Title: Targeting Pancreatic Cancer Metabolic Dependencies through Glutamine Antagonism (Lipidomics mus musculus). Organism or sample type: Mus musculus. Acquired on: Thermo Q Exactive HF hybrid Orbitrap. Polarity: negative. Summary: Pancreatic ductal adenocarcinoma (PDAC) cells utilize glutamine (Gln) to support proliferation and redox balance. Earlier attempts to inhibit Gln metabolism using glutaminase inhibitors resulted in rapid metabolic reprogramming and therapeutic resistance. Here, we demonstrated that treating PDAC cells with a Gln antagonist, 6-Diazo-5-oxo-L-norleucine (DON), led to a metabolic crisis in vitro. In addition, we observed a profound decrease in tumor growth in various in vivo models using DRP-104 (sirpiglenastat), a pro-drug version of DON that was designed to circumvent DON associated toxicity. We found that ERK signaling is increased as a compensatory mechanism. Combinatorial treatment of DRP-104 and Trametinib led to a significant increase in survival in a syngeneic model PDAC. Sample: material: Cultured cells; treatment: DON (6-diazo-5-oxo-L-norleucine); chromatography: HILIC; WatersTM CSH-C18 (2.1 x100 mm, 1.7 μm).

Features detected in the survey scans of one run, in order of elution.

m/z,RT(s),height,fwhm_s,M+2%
1039.8038,685,6.4e3,10,-
1007.5914,686,2.1e4,10,-
904.5178,686,1.6e4,10,21
775.5693,686,1.4e4,22,53
906.4833,686,8.5e3,18,-
884.5051,686,8.5e3,10,-
1143.5663,686,6.7e3,9,-
738.5093,686,6.2e3,9,-
748.5504,687,1.5e4,8,-
944.5572,687,8.5e3,17,-
449.3123,688,5.0e4,20,-
447.0638,690,8.4e3,22,-
371.0657,690,8.1e3,21,-
673.4179,690,7.5e3,13,-
1025.5565,690,6.8e3,18,-
700.4930,690,6.6e3,10,-
760.5141,691,4.2e4,10,-
943.5532,691,1.6e4,18,-
403.3067,691,1.4e4,15,-
393.2951,691,9.2e3,11,-
864.5583,691,8.0e3,11,-
772.5503,691,8.0e3,11,-
421.2989,691,7.2e3,19,-
477.1975,691,6.1e3,9,-
459.3269,691,5.9e3,20,-
352.2128,692,4.7e4,9,-
553.8750,692,4.7e4,6,-
373.0103,692,4.1e4,31,-
419.3198,692,3.1e4,18,23
445.3538,692,2.7e4,13,30
472.2401,692,2.6e4,9,-
366.9933,692,2.3e4,183,-
434.9807,692,2.0e4,98,-
641.4459,692,1.7e4,8,-
494.2216,692,1.5e4,9,-
447.2703,692,1.5e4,15,-
455.2503,692,1.2e4,8,-
523.0008,692,1.2e4,19,-
782.4963,692,1.2e4,9,-
463.0122,692,1.1e4,42,-
516.9837,692,1.1e4,48,-
469.2656,692,1.0e4,18,-
358.9344,692,1.0e4,10,-
422.9317,692,1.0e4,6,-
615.5392,692,1.0e4,18,-
690.5085,692,9.8e3,9,-
651.9127,692,9.8e3,6,-
362.9818,692,9.5e3,10,-
577.4147,692,9.4e3,11,-
350.9354,692,9.3e3,71,-
658.3999,692,9.2e3,14,-
619.4615,692,8.7e3,14,-
655.9433,692,8.4e3,11,-
553.9111,692,8.2e3,9,-
446.9544,692,8.0e3,13,-
408.9818,692,8.0e3,14,-
413.0030,692,8.0e3,18,-
549.8809,692,7.8e3,14,-
469.8536,692,7.6e3,15,-
396.1460,692,7.1e3,14,-
739.4436,692,7.1e3,21,-
370.1692,692,7.0e3,15,-
720.4978,692,6.6e3,6,-
479.2648,692,6.4e3,15,-
440.9375,692,6.1e3,12,-
740.5011,694,5.0e4,8,29
832.5331,694,4.4e4,9,13
767.5197,694,3.6e4,8,13
358.1511,694,3.4e4,14,9
394.1481,694,2.6e4,8,-
387.0262,694,2.6e4,10,-
914.5362,694,2.5e4,9,-
928.5522,694,2.5e4,8,-
445.2214,694,2.4e4,9,36
440.9978,694,2.3e4,54,-
822.5038,694,2.2e4,8,-
448.9965,694,2.2e4,37,-
381.0091,694,2.0e4,21,-
364.9511,694,1.9e4,11,-
409.2446,694,1.6e4,9,-
802.4912,694,1.6e4,8,-
672.4158,694,1.5e4,13,-
849.5239,694,1.4e4,9,-
920.6326,694,1.3e4,9,-
432.9387,694,1.2e4,10,-
501.2422,694,1.1e4,13,-
695.3125,694,9.9e3,9,-
612.3943,694,9.8e3,15,49
495.2252,694,9.6e3,11,-
996.5387,694,9.6e3,8,-
561.3033,694,9.5e3,18,-
855.5380,694,9.5e3,14,-
407.2833,694,9.4e3,17,-
537.0166,694,9.1e3,17,-
900.5210,694,8.6e3,8,-
530.9995,694,8.1e3,17,-
469.0291,694,7.9e3,18,-
494.9696,694,7.5e3,32,-
892.5989,694,7.4e3,13,-
378.1533,694,7.4e3,20,-
569.2298,694,7.3e3,10,-
825.4786,694,7.2e3,6,-
544.3130,694,7.1e3,9,-
482.9861,694,6.8e3,22,-
637.8973,694,6.7e3,8,-
931.5280,694,6.5e3,5,-
646.4821,694,6.4e3,18,-
429.1980,694,6.0e3,10,-
455.0136,695,2.3e4,13,-
417.3221,695,1.5e4,19,-
373.0450,695,1.3e4,23,-
430.9690,695,9.6e3,17,-
351.1812,695,8.4e3,10,-
358.9459,695,7.1e3,9,-
497.0018,695,6.4e3,11,-
357.2830,695,6.4e3,13,-
630.3689,695,6.3e3,13,-
457.9881,695,6.2e3,50,-
890.4917,695,6.1e3,5,-
351.0836,695,6.1e3,13,-
922.5358,695,6.0e3,6,-
405.3037,695,5.9e3,19,-
890.5930,697,3.8e4,18,-
681.4870,697,5.9e3,13,-
955.5532,699,1.2e4,10,-
840.5770,700,2.7e4,10,15
750.5088,700,6.7e3,8,-
696.4981,701,2.4e4,9,-
845.5560,703,2.0e4,10,-
895.5720,703,7.2e3,9,-
802.5611,704,1.2e4,18,-
782.6389,705,2.1e4,9,-
878.6574,705,1.3e4,9,-
864.6419,705,1.1e4,8,-
799.6290,705,7.8e3,8,-
946.6453,705,6.1e3,9,-
772.6102,705,5.9e3,10,-
803.5646,708,6.5e3,17,-
795.6478,708,6.4e3,8,-
787.5334,709,1.9e4,19,-
707.5028,709,6.1e3,16,-
736.5508,710,2.5e4,9,12
734.5347,710,1.1e4,10,-
672.4979,712,6.6e3,13,-
830.5536,712,6.0e3,9,-
810.5656,713,1.0e4,9,-
787.5977,714,2.3e4,9,-
897.5871,714,8.8e3,16,-
502.9684,714,6.7e3,101,-
871.5709,715,6.5e4,9,-
790.9530,715,1.3e4,6,-
933.4967,715,1.3e4,12,-
659.5133,715,1.2e4,9,-
878.5128,715,9.1e3,13,-
874.5430,715,8.4e3,12,-
407.2832,715,6.6e3,10,-
899.5655,715,6.5e3,13,-
812.5448,715,6.4e3,19,-
953.5735,715,5.9e3,9,-
848.5193,717,4.4e4,12,35
716.5238,717,3.3e4,12,13
926.5359,717,3.2e4,12,17
553.8746,717,2.7e4,5,-
1022.5542,717,2.5e4,12,16
1008.5386,717,1.8e4,13,13
948.5495,717,1.3e4,12,-
393.2937,717,8.8e3,75,-
943.5258,717,8.7e3,14,-
1090.5411,717,8.3e3,12,-
1098.5394,717,7.8e3,9,-
886.4655,717,7.7e3,12,-
1104.5572,717,7.5e3,13,-
986.7799,717,6.8e3,10,-
1076.5258,717,6.6e3,12,-
1030.5530,717,6.5e3,12,-
1522.1025,717,6.5e3,6,-
954.5666,718,4.5e4,12,16
828.5063,718,3.8e4,12,13
875.5385,718,3.6e4,12,17
844.5322,718,2.5e4,12,-
930.5224,718,1.8e4,10,35
851.4932,718,1.6e4,13,-
957.5426,718,1.4e4,13,-
916.5070,718,1.3e4,13,46
1036.5697,718,1.3e4,10,-
850.4890,718,9.9e3,12,-
789.5605,718,9.7e3,10,-
834.5036,718,9.7e3,13,60
1016.5370,718,9.5e3,10,-
727.4535,718,8.5e3,10,-
998.5098,718,8.5e3,13,42
861.5233,718,7.2e3,9,-
913.4849,718,7.0e3,12,-
1025.5282,718,6.8e3,13,-
932.4928,719,1.2e4,14,-
828.5766,719,1.0e4,16,-
824.4747,719,7.1e3,13,103
994.5236,719,6.3e3,12,-
722.5135,721,1.7e4,17,-
1015.4997,721,6.4e3,15,-
